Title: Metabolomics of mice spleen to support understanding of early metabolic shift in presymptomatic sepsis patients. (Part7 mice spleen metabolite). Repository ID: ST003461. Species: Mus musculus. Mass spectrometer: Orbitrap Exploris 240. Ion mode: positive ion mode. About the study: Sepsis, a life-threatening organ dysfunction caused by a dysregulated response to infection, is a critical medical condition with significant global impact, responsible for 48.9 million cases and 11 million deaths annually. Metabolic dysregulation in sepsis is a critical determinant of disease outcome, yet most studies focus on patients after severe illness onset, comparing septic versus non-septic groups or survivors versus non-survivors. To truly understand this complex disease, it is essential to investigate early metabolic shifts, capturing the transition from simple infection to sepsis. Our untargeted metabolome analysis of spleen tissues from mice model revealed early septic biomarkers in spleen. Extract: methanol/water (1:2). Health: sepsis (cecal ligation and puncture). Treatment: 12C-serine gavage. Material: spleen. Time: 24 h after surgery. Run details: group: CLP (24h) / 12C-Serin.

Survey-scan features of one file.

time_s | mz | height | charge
340 | 542.837 | 6.9e5 | 2
340 | 475.288 | 6.3e5 | -
340 | 415.279 | 4.1e5 | -
340 | 692.043 | 2.4e6 | 3
340 | 286.176 | 1.3e6 | -
340 | 89.060 | 1.2e6 | -
340 | 133.086 | 1.0e6 | -
340 | 324.192 | 9.3e5 | -
340 | 319.140 | 8.8e5 | -
340 | 217.105 | 7.8e5 | -
340 | 345.212 | 6.0e5 | -
340 | 547.309 | 4.9e5 | -
340 | 303.132 | 4.9e5 | -
340 | 306.179 | 4.7e5 | -
340 | 479.500 | 4.5e5 | -
340 | 479.299 | 4.1e5 | -
340 | 379.209 | 4.0e5 | -
340 | 608.314 | 3.9e5 | 3
340 | 177.112 | 3.8e5 | -
340 | 611.351 | 3.4e5 | -
340 | 416.287 | 3.2e5 | -
340 | 519.535 | 3.1e5 | -
341 | 359.240 | 2.0e6 | -
341 | 401.287 | 1.6e6 | -
341 | 132.102 | 1.3e6 | -
341 | 173.128 | 1.2e6 | -
341 | 201.123 | 1.1e6 | -
341 | 536.804 | 8.1e5 | 2
341 | 382.245 | 6.2e5 | -
341 | 599.123 | 5.2e5 | 2
341 | 343.198 | 4.3e5 | -
341 | 398.142 | 4.3e5 | -
341 | 274.176 | 4.1e5 | -
341 | 598.873 | 3.9e5 | 2
341 | 294.145 | 3.7e5 | -
341 | 319.059 | 3.7e5 | -
341 | 516.314 | 3.4e5 | -
341 | 301.116 | 3.1e5 | -
341 | 449.790 | 2.9e5 | -
341 | 475.312 | 2.9e5 | -
342 | 948.050 | 2.5e6 | -
342 | 947.047 | 2.4e6 | -
342 | 292.133 | 2.1e6 | -
342 | 496.628 | 1.2e6 | 3
342 | 631.868 | 9.4e5 | 3
342 | 632.035 | 9.1e5 | 3
342 | 346.137 | 7.8e5 | -
342 | 769.024 | 6.7e5 | -
342 | 744.439 | 5.9e5 | 2
342 | 761.043 | 5.7e5 | -
342 | 401.240 | 5.5e5 | -
342 | 357.213 | 5.5e5 | -
342 | 189.123 | 4.9e5 | -
342 | 769.224 | 4.8e5 | -
342 | 501.315 | 4.7e5 | -
342 | 762.637 | 4.6e5 | -
342 | 760.843 | 4.5e5 | -
342 | 761.244 | 4.5e5 | -
342 | 631.700 | 4.4e5 | 2
342 | 296.653 | 4.4e5 | -
342 | 269.653 | 4.2e5 | -
342 | 84.250 | 4.1e5 | -
342 | 761.445 | 4.1e5 | -
342 | 84.227 | 4.0e5 | -
342 | 762.436 | 4.0e5 | -
342 | 331.198 | 3.6e5 | -
342 | 762.837 | 3.4e5 | -
342 | 953.044 | 3.2e5 | -
342 | 84.272 | 3.1e5 | -
342 | 500.607 | 2.8e5 | 3
342 | 240.079 | 7.2e5 | -
342 | 345.250 | 5.8e5 | -
342 | 351.166 | 5.4e5 | -
342 | 495.742 | 4.0e5 | -
342 | 418.907 | 3.4e5 | -
343 | 717.876 | 3.1e5 | -
344 | 233.150 | 2.3e6 | 1
344 | 783.845 | 1.7e6 | -
344 | 783.644 | 1.7e6 | -
344 | 784.045 | 1.3e6 | -
344 | 318.202 | 1.2e6 | -
344 | 778.451 | 1.1e6 | -
344 | 778.250 | 1.0e6 | -
344 | 784.246 | 7.7e5 | -
344 | 778.653 | 6.7e5 | -
344 | 562.315 | 6.5e5 | 2
344 | 640.368 | 5.8e5 | -
344 | 778.855 | 4.6e5 | -
344 | 565.260 | 4.6e5 | -
344 | 515.283 | 3.5e5 | -
344 | 300.192 | 3.4e5 | -
344 | 786.849 | 3.4e5 | -
344 | 771.044 | 3.2e5 | -
344 | 305.171 | 3.0e5 | -
344 | 768.441 | 2.6e6 | -
344 | 959.547 | 1.9e6 | 1
344 | 768.642 | 1.8e6 | -
344 | 767.839 | 1.8e6 | 1
344 | 225.121 | 1.7e6 | -
344 | 268.127 | 1.6e6 | -
344 | 229.118 | 1.6e6 | -
344 | 104.071 | 9.4e5 | -
344 | 317.161 | 9.1e5 | -
344 | 654.028 | 8.9e5 | 3
344 | 783.444 | 8.0e5 | 1
344 | 228.134 | 6.6e5 | -
344 | 778.049 | 5.8e5 | 1
344 | 346.197 | 4.6e5 | -
344 | 212.092 | 4.6e5 | -
344 | 617.650 | 4.4e5 | 3
344 | 972.812 | 4.0e5 | -
344 | 352.198 | 3.5e5 | -
344 | 899.011 | 3.3e5 | -
344 | 963.552 | 3.1e5 | -
344 | 450.010 | 3.1e5 | -
344 | 972.561 | 3.0e5 | -
344 | 200.139 | 2.8e5 | -
345 | 883.527 | 2.6e6 | 2
345 | 596.681 | 1.4e6 | 3
345 | 65.484 | 1.3e6 | -
345 | 65.522 | 1.2e6 | -
345 | 384.772 | 1.2e6 | 2
345 | 652.709 | 6.4e5 | 3
345 | 308.158 | 5.7e5 | -
345 | 630.350 | 5.0e5 | 3
345 | 373.281 | 4.6e5 | -
345 | 256.850 | 3.9e5 | -
345 | 456.761 | 3.9e5 | 2
345 | 614.317 | 3.3e5 | 3
346 | 607.327 | 2.5e6 | 3
346 | 442.518 | 2.1e6 | 2
346 | 442.267 | 2.1e6 | 2
346 | 582.300 | 2.1e6 | 1
346 | 666.550 | 1.4e6 | 3
346 | 666.717 | 1.4e6 | -
346 | 804.255 | 1.0e6 | -
346 | 606.991 | 1.0e6 | -
346 | 802.663 | 9.2e5 | -
346 | 804.055 | 8.2e5 | -
346 | 804.456 | 7.4e5 | -
346 | 667.052 | 7.3e5 | -
346 | 810.443 | 7.0e5 | -
346 | 788.249 | 6.9e5 | -
346 | 788.450 | 6.6e5 | -
346 | 802.462 | 6.3e5 | -
346 | 810.643 | 6.3e5 | -
346 | 233.095 | 6.1e5 | -
346 | 788.649 | 5.8e5 | -
346 | 802.864 | 5.5e5 | -
346 | 666.384 | 5.5e5 | 1
346 | 810.844 | 5.2e5 | -
346 | 811.044 | 5.0e5 | -
346 | 810.242 | 4.9e5 | -
346 | 788.851 | 4.9e5 | -
346 | 485.236 | 4.8e5 | -
346 | 647.837 | 4.5e5 | -
346 | 803.063 | 4.4e5 | -
346 | 88.874 | 4.3e5 | -
346 | 456.293 | 4.3e5 | -
346 | 88.852 | 3.9e5 | -
346 | 803.854 | 3.7e5 | -
346 | 788.048 | 3.3e5 | 1
346 | 416.287 | 3.2e5 | -
346 | 291.653 | 3.2e5 | -
346 | 88.896 | 3.0e5 | -
346 | 495.267 | 2.9e5 | -
346 | 162.076 | 1.1e6 | -
346 | 275.124 | 8.0e5 | -
346 | 469.793 | 4.6e5 | -
346 | 428.743 | 3.0e5 | -
347 | 283.126 | 7.9e5 | -
347 | 412.219 | 7.3e5 | -
347 | 292.129 | 6.4e5 | -
347 | 360.213 | 5.2e5 | -
347 | 567.294 | 5.0e5 | -
347 | 322.229 | 3.9e5 | -
347 | 269.160 | 3.4e5 | -
347 | 282.142 | 1.9e6 | 1
347 | 242.100 | 1.3e6 | -
347 | 288.192 | 6.8e5 | -
347 | 373.208 | 6.7e5 | -
347 | 393.225 | 5.0e5 | -
347 | 290.171 | 4.5e5 | -
347 | 375.261 | 3.3e5 | -
348 | 259.105 | 2.2e6 | 1
348 | 473.239 | 1.4e6 | -
348 | 333.156 | 9.8e5 | -
348 | 404.229 | 8.7e5 | 1
348 | 643.342 | 4.3e5 | -
348 | 530.293 | 4.2e5 | -
348 | 430.302 | 3.7e5 | -
348 | 352.187 | 3.2e5 | -
348 | 632.348 | 3.0e5 | -
348 | 714.263 | 2.9e5 | -
349 | 460.751 | 9.0e5 | 2
349 | 379.197 | 6.4e5 | -
349 | 373.256 | 5.7e5 | -
349 | 464.025 | 5.3e5 | -
349 | 464.276 | 5.0e5 | -
349 | 927.043 | 4.5e5 | 2
349 | 316.187 | 4.0e5 | -
349 | 384.115 | 4.0e5 | -
349 | 388.219 | 3.9e5 | -
349 | 528.266 | 3.8e5 | -
349 | 331.198 | 3.6e5 | -
349 | 625.691 | 2.8e5 | -
349 | 136.076 | 2.0e6 | -
349 | 400.198 | 1.7e6 | 1
349 | 218.079 | 1.2e6 | -
349 | 137.060 | 9.7e5 | -
349 | 666.116 | 5.5e5 | 2
349 | 696.715 | 4.6e5 | 3
349 | 104.053 | 4.6e5 | -
349 | 636.338 | 4.4e5 | -
349 | 414.253 | 3.5e5 | -
349 | 683.395 | 2.9e5 | -
349 | 651.877 | 2.8e5 | 3
350 | 782.854 | 2.0e6 | -
350 | 782.052 | 2.0e6 | 1
350 | 297.145 | 1.8e6 | -
350 | 143.118 | 1.5e6 | -
350 | 404.193 | 1.5e6 | 1
350 | 468.275 | 8.5e5 | 2
350 | 705.392 | 7.8e5 | 3
350 | 211.105 | 7.7e5 | -
350 | 919.045 | 4.1e5 | 2
350 | 171.113 | 4.1e5 | -
350 | 665.863 | 3.9e5 | 2
350 | 327.724 | 3.5e5 | -
350 | 256.091 | 3.4e5 | -
350 | 785.256 | 3.0e5 | -
350 | 429.229 | 3.0e5 | 2
350 | 792.836 | 2.9e5 | -
351 | 247.129 | 2.4e6 | -
351 | 431.219 | 1.5e6 | 2
351 | 245.090 | 1.0e6 | -
351 | 254.094 | 1.0e6 | -
351 | 86.096 | 8.7e5 | -
351 | 308.158 | 7.6e5 | -
351 | 398.228 | 4.5e5 | -
351 | 300.155 | 4.3e5 | -
351 | 384.716 | 3.9e5 | -
351 | 545.953 | 3.2e5 | 3
351 | 345.212 | 3.1e5 | -
351 | 665.636 | 2.8e5 | -
351 | 425.239 | 1.7e6 | -
351 | 661.321 | 1.5e6 | -
351 | 303.064 | 9.9e5 | -
351 | 886.844 | 7.5e5 | 3
351 | 853.161 | 7.4e5 | 3
351 | 802.663 | 6.8e5 | -
351 | 241.095 | 6.6e5 | -
351 | 104.071 | 6.4e5 | -
351 | 320.164 | 6.2e5 | -
351 | 802.462 | 4.9e5 | -
351 | 595.344 | 4.2e5 | -
351 | 217.118 | 3.4e5 | -
351 | 906.186 | 3.4e5 | -
352 | 185.128 | 2.3e6 | -
352 | 642.043 | 1.8e6 | 3
352 | 274.176 | 1.2e6 | -
352 | 204.136 | 8.0e5 | -
352 | 459.190 | 7.1e5 | -
352 | 401.287 | 5.7e5 | -
352 | 344.182 | 3.7e5 | -
352 | 373.244 | 3.6e5 | -
352 | 655.575 | 3.2e5 | -
353 | 502.257 | 1.7e6 | 2
353 | 435.281 | 1.2e6 | -
353 | 585.851 | 7.0e5 | 2
353 | 290.171 | 6.6e5 | -
353 | 531.775 | 6.3e5 | 2
353 | 457.263 | 5.4e5 | -
353 | 235.111 | 4.5e5 | -
353 | 300.217 | 3.9e5 | -
353 | 399.271 | 2.8e5 | -
353 | 255.131 | 2.1e6 | -
353 | 306.145 | 1.6e6 | -
353 | 384.772 | 1.5e6 | 2
353 | 215.139 | 6.9e5 | -
353 | 256.850 | 4.3e5 | 3
353 | 312.153 | 4.2e5 | -
353 | 415.255 | 4.0e5 | -
353 | 187.144 | 3.7e5 | -
354 | 424.699 | 1.8e6 | 2
354 | 544.323 | 1.1e6 | 2
354 | 381.211 | 6.3e5 | -
354 | 300.192 | 5.5e5 | -
354 | 547.809 | 4.9e5 | 2
354 | 438.255 | 4.5e5 | 2
354 | 479.261 | 3.8e5 | -
355 | 792.449 | 2.4e6 | -
355 | 660.208 | 2.1e6 | 3
355 | 281.099 | 1.7e6 | 1
355 | 792.650 | 1.5e6 | -
355 | 791.848 | 1.3e6 | 1
355 | 594.026 | 1.3e6 | 3
355 | 660.042 | 1.0e6 | 1
355 | 320.124 | 9.8e5 | -
355 | 333.192 | 9.7e5 | 1
355 | 734.743 | 9.5e5 | 3
355 | 660.710 | 9.0e5 | -
355 | 253.128 | 8.0e5 | -
355 | 318.202 | 5.7e5 | -
355 | 393.212 | 5.3e5 | -
355 | 550.116 | 4.8e5 | -
355 | 730.386 | 4.7e5 | 3
355 | 254.094 | 3.9e5 | -
355 | 549.916 | 3.6e5 | -
355 | 669.364 | 3.5e5 | -
355 | 269.160 | 3.2e5 | -
355 | 550.318 | 3.1e5 | -
355 | 660.376 | 2.2e6 | -
355 | 436.237 | 6.7e5 | 2
355 | 304.187 | 6.3e5 | -
355 | 662.712 | 5.2e5 | -
355 | 393.266 | 4.4e5 | 2
355 | 474.267 | 4.3e5 | 2
355 | 330.179 | 4.0e5 | -
356 | 439.224 | 1.3e6 | 2
356 | 276.181 | 1.3e6 | -
356 | 466.274 | 1.1e6 | 2
356 | 345.145 | 9.3e5 | -
356 | 794.852 | 5.9e5 | -
356 | 795.052 | 5.7e5 | -
356 | 662.545 | 5.5e5 | 3
356 | 795.252 | 5.2e5 | -
356 | 795.453 | 3.2e5 | -
356 | 464.278 | 3.2e5 | 3
356 | 327.202 | 3.0e5 | -
356 | 159.102 | 3.0e5 | -
357 | 304.150 | 1.3e6 | -
357 | 313.122 | 1.2e6 | 1
357 | 261.090 | 1.1e6 | -
357 | 476.248 | 8.1e5 | 2
357 | 380.230 | 4.9e5 | -
357 | 213.160 | 4.0e5 | -
357 | 810.464 | 3.0e5 | 3
357 | 253.152 | 1.4e6 | -
357 | 199.144 | 1.2e6 | -
357 | 310.174 | 1.1e6 | -
357 | 461.334 | 8.5e5 | -
357 | 365.182 | 6.6e5 | 2
357 | 529.635 | 5.1e5 | 3
357 | 441.780 | 2.9e5 | 2
358 | 462.288 | 1.6e6 | 2
358 | 361.198 | 1.6e6 | -
358 | 442.748 | 1.3e6 | 2
358 | 623.370 | 3.9e5 | -
358 | 526.361 | 2.9e5 | -
358 | 581.026 | 2.9e5 | -
359 | 617.705 | 2.7e6 | 3
359 | 283.126 | 1.6e6 | -
359 | 463.781 | 7.0e5 | 1
359 | 325.139 | 6.8e5 | 1
359 | 334.161 | 6.8e5 | -
359 | 463.530 | 6.7e5 | 2
359 | 556.309 | 4.8e5 | 3
359 | 197.128 | 4.7e5 | -
359 | 369.213 | 4.7e5 | -
359 | 692.706 | 3.6e5 | -
359 | 246.145 | 3.0e5 | -
359 | 429.242 | 2.6e6 | 3
359 | 401.287 | 2.3e6 | 1
359 | 355.905 | 1.6e6 | 3
359 | 678.382 | 1.4e6 | 3
359 | 689.027 | 1.3e6 | 3
359 | 74.599 | 1.1e6 | -
359 | 74.562 | 1.1e6 | -
359 | 332.218 | 7.1e5 | -
359 | 74.637 | 6.8e5 | -
359 | 483.257 | 4.3e5 | -
359 | 688.693 | 4.1e5 | -
359 | 782.930 | 3.9e5 | -
359 | 696.355 | 3.1e5 | -
359 | 517.022 | 3.1e5 | -
359 | 654.348 | 2.8e5 | -
360 | 362.164 | 2.1e6 | 2
360 | 225.121 | 1.8e6 | -
360 | 405.271 | 1.2e6 | -
360 | 256.175 | 1.2e6 | -
360 | 255.132 | 8.3e5 | -
360 | 133.086 | 8.3e5 | -
360 | 645.393 | 7.3e5 | -
360 | 613.702 | 6.1e5 | -
360 | 215.139 | 5.2e5 | -
360 | 405.680 | 5.2e5 | 2
360 | 89.060 | 4.6e5 | -
360 | 613.535 | 4.6e5 | 3
360 | 330.202 | 3.7e5 | -
360 | 120.065 | 3.7e5 | -
360 | 415.219 | 3.4e5 | -
361 | 507.269 | 1.3e6 | 2
361 | 274.212 | 1.2e6 | -
361 | 371.265 | 8.4e5 | -
361 | 646.716 | 7.6e5 | 3
361 | 289.116 | 5.1e5 | -
361 | 269.096 | 4.4e5 | -
361 | 251.106 | 4.0e5 | -
361 | 723.321 | 3.9e5 | -
